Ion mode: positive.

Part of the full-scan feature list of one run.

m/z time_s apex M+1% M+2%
160.993 31 9.1e0 - -
107.076 31 6.1e0 - -
102.957 32 5.1e0 - -
158.965 33 4.4e1 - -
143.966 33 2.1e1 - -
163.949 33 6.1e0 - -
139.024 34 6.1e0 - -
115.966 34 5.5e0 - -
135.949 35 1.7e1 - -
146.950 35 5.1e0 - -
241.888 36 1.5e1 - -
145.935 36 1.3e1 - -
258.895 36 8.1e0 - -
155.009 37 2.7e1 - -
182.987 37 1.1e1 - -
128.035 37 7.8e0 - -
140.960 37 5.1e0 - -
102.094 39 1.8e1 - -
148.052 42 1.3e1 - -
100.026 42 4.5e1 - -
152.041 42 3.3e1 - -
481.860 42 3.0e1 - -
645.841 42 2.7e1 - -
327.909 43 4.3e1 - -
117.950 43 4.0e1 - -
105.008 43 3.8e1 - -
610.892 43 3.7e1 - -
754.867 43 3.6e1 - -
171.070 43 3.6e1 - -
482.862 43 3.2e1 - -
785.811 43 3.1e1 - -
153.038 43 2.6e1 - -
298.953 43 2.5e1 - -
813.815 43 1.9e1 - -
116.992 43 1.8e1 - -
102.024 43 1.0e1 - -
1014.774 43 9.1e0 - -
701.785 43 4.3e1 - -
755.853 43 3.7e1 - -
272.954 43 3.6e1 - -
